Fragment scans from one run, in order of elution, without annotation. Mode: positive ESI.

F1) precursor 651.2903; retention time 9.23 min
Big peaks: 337.105 | Mid-size peaks: 173.154, 338.110 | Small peaks: 115.110, 117.091, 231.192, 233.175, 289.233, 365.290, 648.933, 649.429

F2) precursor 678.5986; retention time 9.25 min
Big peaks: 365.136 | Mid-size peaks: 337.105, 366.139, 674.973, 675.478 | Small peaks: 338.107, 675.979, 676.479

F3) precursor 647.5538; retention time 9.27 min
Big peaks: 173.153, 337.103 | Mid-size peaks: 115.112, 117.091, 159.139, 175.133, 231.195, 233.174, 289.237, 291.219, 349.257, 407.299, 465.341 | Small peaks: 115.073, 174.156, 215.161, 232.197, 234.176, 273.205, 309.234, 319.244, 319.749, 333.267, 338.108, 347.287, 348.289, 408.312, 466.350, 541.405, 581.438, 639.453, 644.138, 644.480, 644.808, 645.795, 645.961

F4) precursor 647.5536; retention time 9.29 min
Big peaks: 173.153, 231.194, 337.102 | Mid-size peaks: 115.111, 117.091, 174.156, 175.133, 233.175, 289.239, 291.218, 349.259, 407.298, 465.340 | Small peaks: 115.075, 159.136, 176.136, 203.163, 217.178, 232.201, 234.173, 235.185, 261.212, 273.208, 290.238, 338.109, 347.277, 405.315, 425.304, 483.352, 503.355, 523.382, 524.386, 581.425, 582.425, 639.464, 644.811

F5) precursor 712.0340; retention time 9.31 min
Big peaks: 669.462, 669.963 | Mid-size peaks: 670.469, 670.961 | Small peaks: 151.109, 365.139, 367.144, 572.347, 598.383, 651.955, 657.021, 670.688, 677.946, 678.468, 684.948, 687.927, 688.919, 709.447, 709.582

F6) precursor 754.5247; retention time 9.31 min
Big peaks: 669.465, 669.965 | Mid-size peaks: 670.470, 670.981, 678.451, 712.465 | Small peaks: 106.978, 233.933, 283.244, 284.259, 287.021, 298.742, 305.084, 322.259, 335.236, 337.103, 365.133, 669.734, 670.631, 671.476, 671.993, 677.464, 677.946, 678.954, 680.956, 683.965, 687.420, 689.430, 703.444, 711.954, 716.002, 731.551, 751.570, 751.659, 752.341, 752.461

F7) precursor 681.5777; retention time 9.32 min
Big peaks: 678.525, 679.029, 679.530 | Mid-size peaks: 173.153, 337.104, 365.135, 677.954, 678.454, 678.960, 680.029 | Small peaks: 115.112, 117.091, 338.110, 366.137, 656.005, 656.500, 670.014, 670.512, 677.450

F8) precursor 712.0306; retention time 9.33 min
Big peaks: 669.466, 669.967 | Mid-size peaks: 365.132, 670.467, 670.976, 686.431 | Small peaks: 122.081, 157.129, 160.982, 205.096, 229.147, 269.874, 328.326, 366.143, 410.929, 456.255, 483.034, 669.555, 669.612, 670.609, 670.693, 671.472, 676.369, 677.440, 678.423, 678.459, 680.455, 685.963, 686.931, 686.994, 687.428, 688.971, 708.558, 709.568, 709.610, 709.974

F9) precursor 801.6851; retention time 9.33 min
Big peaks: 115.112, 173.156, 669.468, 669.965 | Mid-size peaks: 117.093, 133.087, 174.146, 175.127, 231.196, 233.176, 241.202, 272.195, 272.706, 289.239, 298.742, 311.221, 327.765, 330.232, 332.225, 347.279, 356.787, 357.287, 359.768, 415.318, 455.346, 462.403, 481.386, 484.342, 540.409, 647.541, 660.956, 670.465, 670.982, 725.461, 772.079, 799.881

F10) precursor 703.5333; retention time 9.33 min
Big peaks: 669.464, 669.966 | Mid-size peaks: 365.135, 670.469, 670.972 | Small peaks: 179.119, 283.261, 366.142, 656.501, 656.990, 669.580, 671.465, 671.976, 677.950, 683.954, 684.459, 684.948, 699.516, 700.870, 701.221, 701.535

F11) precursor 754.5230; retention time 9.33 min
Big peaks: 669.469, 669.968 | Mid-size peaks: 670.470, 670.978 | Small peaks: 174.160, 309.276, 310.276, 365.135, 648.441, 677.474, 677.947, 712.459, 729.923, 735.417, 750.630, 751.558

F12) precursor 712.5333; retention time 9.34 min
Big peaks: 669.467, 669.966 | Mid-size peaks: 670.470, 670.965, 677.940 | Small peaks: 114.067, 115.112, 123.118, 204.089, 243.182, 280.251, 307.154, 366.136, 482.384, 600.876, 632.432, 640.960, 657.000, 657.915, 663.862, 670.873, 677.448, 678.455, 680.947, 686.433, 687.440, 687.955, 688.444, 696.952, 709.625, 710.579, 710.662

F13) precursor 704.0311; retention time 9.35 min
Big peaks: 669.463, 669.964 | Mid-size peaks: 365.137, 366.140, 670.472, 670.963, 683.961, 702.519 | Small peaks: 214.154, 307.144, 460.661, 576.994, 613.993, 626.974, 655.996, 671.469, 685.000, 701.026, 701.205, 702.048, 702.258

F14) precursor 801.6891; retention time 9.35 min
Big peaks: 115.110, 173.154, 231.194, 669.464, 669.970 | Mid-size peaks: 115.072, 117.088, 174.136, 174.154, 175.134, 175.167, 233.176, 289.235, 298.739, 299.732, 301.715, 307.764, 327.758, 328.267, 330.738, 347.281, 356.761, 417.300, 446.329, 463.347, 473.383, 542.394, 564.379, 581.410, 582.398, 618.964, 670.464, 780.371, 796.555, 798.906, 799.583

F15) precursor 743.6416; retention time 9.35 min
Big peaks: 669.466, 669.967 | Mid-size peaks: 157.121, 261.022, 313.208, 666.994, 670.470, 670.971, 722.433, 739.936, 740.586, 740.862, 740.939, 741.441, 741.566, 741.937 | Small peaks: 115.076, 135.111, 215.167, 291.220, 307.264, 409.777, 411.397, 513.344, 573.261, 664.497, 669.648, 669.844, 671.477, 677.432, 687.439, 699.427, 721.316, 722.497, 739.564, 740.422

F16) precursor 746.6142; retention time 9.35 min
Big peaks: 669.466, 669.968, 743.556, 744.058 | Mid-size peaks: 115.112, 157.120, 158.127, 305.168, 310.284, 331.255, 348.762, 371.235, 424.336, 531.915, 566.341, 661.999, 666.998, 667.510, 667.994, 668.469, 668.974, 669.581, 669.638, 670.477, 670.958, 671.347, 677.453, 678.446, 711.954, 730.914, 736.070, 736.777, 742.524, 743.901, 744.552

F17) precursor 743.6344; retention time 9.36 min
Big peaks: 669.465, 669.965 | Mid-size peaks: 117.093, 157.123, 664.998, 666.990, 667.484, 670.468, 670.968, 677.457, 678.457, 705.929, 711.954, 735.042, 737.517, 739.920, 740.429, 740.935, 741.029, 741.432, 741.940 | Small peaks: 173.151, 273.949, 357.272, 365.139, 487.320, 619.965, 661.459, 664.508, 669.175, 671.473, 690.460, 735.197, 741.697

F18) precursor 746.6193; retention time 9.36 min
Big peaks: 669.463, 669.967, 743.552, 744.058 | Mid-size peaks: 117.091, 157.123, 269.293, 290.728, 666.986, 667.029, 667.492, 670.474, 670.973, 677.956, 711.962, 712.461, 720.431, 735.535, 744.561, 745.030, 745.067 | Small peaks: 163.147, 231.199, 284.202, 411.275, 665.007, 677.448, 687.928, 703.932, 736.060, 738.016

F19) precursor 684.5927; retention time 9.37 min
Big peaks: 681.001, 681.501 | Mid-size peaks: 173.152, 655.988, 658.472, 682.004, 682.506 | Small peaks: 117.089, 175.140, 365.137, 366.141, 367.138, 656.498, 657.012, 658.972, 659.472, 682.172, 682.597, 683.017

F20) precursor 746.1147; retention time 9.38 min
Big peaks: 669.459, 669.967, 743.556, 744.061, 744.555 | Mid-size peaks: 115.073, 157.122, 221.014, 233.175, 281.249, 664.513, 666.986, 668.841, 670.467, 670.972, 735.048, 735.551, 737.505 | Small peaks: 101.094, 125.060, 311.216, 319.738, 365.143, 661.478, 672.491, 701.490, 734.114, 736.880

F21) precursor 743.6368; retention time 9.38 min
Big peaks: 157.122, 669.469, 669.970, 670.473 | Mid-size peaks: 99.077, 115.074, 130.090, 215.164, 269.267, 299.715, 378.298, 429.289, 431.873, 639.371, 665.024, 666.988, 667.453, 667.494, 668.959, 670.983, 680.948, 720.420, 735.034, 735.555, 736.029, 737.511, 738.737, 740.408, 740.518, 740.941, 740.995, 741.210, 741.434, 741.531, 741.918

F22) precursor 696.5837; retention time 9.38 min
Big peaks: 693.532, 694.031, 694.529 | Mid-size peaks: 173.152, 669.467, 669.970, 670.461, 685.012, 695.036 | Small peaks: 174.156, 186.121, 231.192, 233.169, 251.187, 270.227, 289.238, 365.137, 365.831, 371.247, 379.308, 406.316, 429.275, 561.453, 656.501, 679.459, 685.519, 686.032, 686.573

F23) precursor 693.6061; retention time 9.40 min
Big peaks: 115.111, 173.153, 686.022 | Mid-size peaks: 115.072, 117.089, 175.132, 231.196, 233.175, 251.187, 270.227, 272.194, 291.209, 369.262, 371.238, 379.912, 430.286, 445.303, 487.316, 677.495, 685.010, 685.514, 686.523, 687.493, 688.000, 691.034

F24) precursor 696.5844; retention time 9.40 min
Big peaks: 693.529, 694.032 | Mid-size peaks: 115.111, 173.155, 685.517, 694.531, 695.032 | Small peaks: 116.114, 117.091, 175.129, 231.197, 289.235, 669.462, 669.972, 685.016

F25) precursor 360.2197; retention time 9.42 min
Big peaks: 163.075 | Mid-size peaks: 105.033, 164.077 | Small peaks: 106.034, 165.084

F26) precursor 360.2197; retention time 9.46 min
Big peaks: 163.075 | Mid-size peaks: 105.033, 164.079

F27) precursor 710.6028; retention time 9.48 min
Big peaks: 365.135, 707.548, 708.049, 708.551 | Mid-size peaks: 366.139, 706.472, 706.971, 707.475, 707.977, 709.049 | Small peaks: 115.111, 117.089, 173.154, 289.237, 685.011, 685.518, 699.034, 699.548, 706.610

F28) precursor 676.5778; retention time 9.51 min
Big peaks: 365.136 | Mid-size peaks: 115.111, 117.091, 173.154, 175.132, 231.194, 233.176, 289.235, 291.214, 337.104, 366.141 | Small peaks: 115.077, 174.158, 204.152, 232.197, 283.261, 338.106, 347.277, 349.258, 407.301, 466.339

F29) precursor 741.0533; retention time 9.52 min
Big peaks: 698.486, 698.991 | Mid-size peaks: 699.489, 699.990, 700.508, 706.473 | Small peaks: 247.047, 337.103, 349.127, 372.355, 395.062, 396.897, 411.373, 660.446, 669.456, 670.956, 671.430, 699.077, 701.006, 706.981, 707.481, 707.998, 713.971, 714.456, 715.472, 715.945, 733.882, 737.172, 737.443, 737.936, 737.986, 738.538, 738.597

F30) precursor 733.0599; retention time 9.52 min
Big peaks: 698.488, 698.989, 699.491 | Mid-size peaks: 699.984, 700.001, 731.528 | Small peaks: 107.962, 115.108, 184.071, 206.077, 247.877, 255.231, 294.207, 309.279, 311.217, 430.342, 564.527, 685.034, 685.517, 686.029, 687.996, 697.436, 698.608, 700.496, 706.966, 712.978, 713.477, 714.621, 728.061, 730.099, 730.542

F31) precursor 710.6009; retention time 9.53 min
Big peaks: 707.547, 708.047, 708.547 | Mid-size peaks: 365.135, 706.973, 707.473, 707.977, 709.052 | Small peaks: 173.152, 366.142, 685.015, 685.515, 706.468, 708.482

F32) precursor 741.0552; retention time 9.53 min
Big peaks: 698.487, 698.990 | Mid-size peaks: 699.485, 699.990, 706.470 | Small peaks: 98.066, 115.112, 151.075, 174.010, 261.144, 316.047, 331.088, 413.278, 460.290, 475.674, 573.308, 589.495, 683.684, 686.468, 698.332, 699.667, 706.973, 707.459, 713.967, 714.811, 716.450, 717.482, 734.194, 735.056, 736.512, 738.594, 739.231, 739.552

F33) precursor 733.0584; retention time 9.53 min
Big peaks: 698.489, 698.987 | Mid-size peaks: 699.492, 699.991 | Small peaks: 125.060, 255.232, 309.273, 477.657, 543.376, 657.230, 700.499, 711.525, 713.483, 715.476, 728.962, 729.464, 731.035

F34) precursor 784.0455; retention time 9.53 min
Big peaks: 698.485, 698.990 | Mid-size peaks: 699.490, 699.990, 781.623 | Small peaks: 245.227, 255.157, 260.935, 289.245, 338.106, 365.135, 409.271, 443.281, 479.928, 515.866, 567.961, 610.466, 628.368, 698.589, 698.680, 698.722, 699.734, 700.511, 706.475, 706.967, 707.463, 745.942, 758.932, 780.221, 780.561, 780.689, 781.149, 781.277, 781.505, 782.212, 782.456

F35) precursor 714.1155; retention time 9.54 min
Big peaks: 685.013, 710.524, 711.026 | Mid-size peaks: 115.113, 173.154, 354.085, 685.517, 686.019, 688.024, 710.020, 711.325, 711.527, 712.028, 712.549 | Small peaks: 174.160, 175.161, 214.157, 232.199, 235.164, 243.175, 327.760, 356.784, 365.135, 483.284, 688.496, 688.992, 708.198, 708.489, 711.657

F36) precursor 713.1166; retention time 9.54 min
Big peaks: 710.023, 710.526, 711.028 | Mid-size peaks: 711.527 | Small peaks: 685.019, 686.016, 686.520, 687.506, 695.672, 709.053, 709.549, 710.413, 711.112, 711.223

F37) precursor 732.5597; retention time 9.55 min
Big peaks: 698.486, 698.989 | Mid-size peaks: 699.490, 699.995 | Small peaks: 700.501, 713.479, 714.492, 728.443

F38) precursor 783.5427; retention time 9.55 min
Big peaks: 698.484, 698.987 | Mid-size peaks: 699.486, 781.614 | Small peaks: 255.231, 304.966, 339.743, 697.997, 699.991, 700.936, 706.458, 741.476, 780.865

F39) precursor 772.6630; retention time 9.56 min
Big peaks: 698.486, 698.984 | Mid-size peaks: 693.528, 699.488, 769.622, 770.953 | Small peaks: 157.121, 158.126, 159.141, 173.161, 233.171, 240.233, 284.262, 299.244, 307.266, 343.222, 365.777, 388.254, 435.815, 614.574, 691.010, 694.019, 694.533, 696.016, 696.511, 698.232, 698.643, 699.137, 699.988, 700.515, 741.477, 768.446, 769.445, 769.977, 770.467, 771.096

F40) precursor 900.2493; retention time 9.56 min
Big peaks: 896.676, 897.181, 897.681 | Mid-size peaks: 115.111, 117.090, 173.153, 233.176, 429.304, 678.469, 698.485, 698.985, 699.484, 887.686, 897.418, 897.472, 898.186, 898.671, 898.749 | Small peaks: 175.138, 234.179, 504.379, 533.388, 817.480, 895.907, 896.800, 897.913, 898.065, 898.415, 900.255

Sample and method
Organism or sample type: Homo sapiens
Instrument: maXis
Preparation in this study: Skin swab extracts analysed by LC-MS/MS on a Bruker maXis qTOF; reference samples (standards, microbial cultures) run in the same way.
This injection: material: skin swab
Project: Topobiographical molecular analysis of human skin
